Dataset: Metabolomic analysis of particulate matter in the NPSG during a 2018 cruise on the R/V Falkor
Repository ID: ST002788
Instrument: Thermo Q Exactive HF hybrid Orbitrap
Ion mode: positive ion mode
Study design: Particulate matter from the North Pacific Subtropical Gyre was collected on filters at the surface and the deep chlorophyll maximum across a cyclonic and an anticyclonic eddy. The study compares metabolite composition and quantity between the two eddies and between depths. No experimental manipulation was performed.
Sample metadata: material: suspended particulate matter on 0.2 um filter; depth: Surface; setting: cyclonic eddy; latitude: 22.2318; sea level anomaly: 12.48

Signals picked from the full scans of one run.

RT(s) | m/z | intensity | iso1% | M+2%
626 | 154.123 | 4.3e4 | - | -
627 | 373.094 | 6.9e4 | - | -
627 | 149.060 | 5.0e4 | - | -
627 | 162.076 | 4.0e4 | - | -
628 | 167.154 | 3.6e4 | - | -
629 | 94.546 | 2.1e5 | - | -
629 | 95.049 | 7.6e4 | - | -
629 | 310.186 | 4.7e4 | - | -
630 | 354.060 | 8.2e4 | - | -
630 | 133.101 | 7.0e4 | - | -
630 | 411.066 | 5.1e4 | - | -
630 | 196.133 | 4.9e4 | - | -
630 | 244.118 | 4.4e4 | - | -
630 | 175.112 | 4.0e4 | - | -
631 | 357.099 | 5.5e4 | - | -
631 | 209.154 | 4.6e4 | - | -
633 | 94.546 | 2.2e5 | - | -
633 | 258.134 | 6.8e4 | - | -
633 | 216.063 | 5.0e4 | - | -
633 | 416.052 | 4.7e4 | - | -
633 | 190.071 | 4.4e4 | - | -
633 | 87.056 | 3.9e4 | - | -
634 | 95.050 | 8.5e4 | - | -
634 | 111.040 | 4.5e4 | - | -
634 | 103.051 | 4.4e4 | - | -
634 | 304.212 | 3.8e4 | - | -
635 | 175.072 | 1.1e5 | - | -
635 | 285.030 | 7.3e4 | - | -
635 | 112.084 | 5.9e4 | - | -
635 | 246.156 | 4.8e4 | - | -
635 | 237.112 | 4.0e4 | - | -
636 | 93.041 | 4.4e4 | - | -
636 | 96.045 | 3.7e4 | - | -
636 | 220.154 | 3.7e4 | - | -
636 | 142.086 | 3.7e4 | - | -
637 | 63.064 | 1.8e5 | - | -
637 | 313.143 | 4.1e4 | - | -
638 | 164.092 | 3.2e5 | - | -
638 | 128.071 | 6.1e4 | - | -
638 | 272.150 | 4.0e4 | - | -
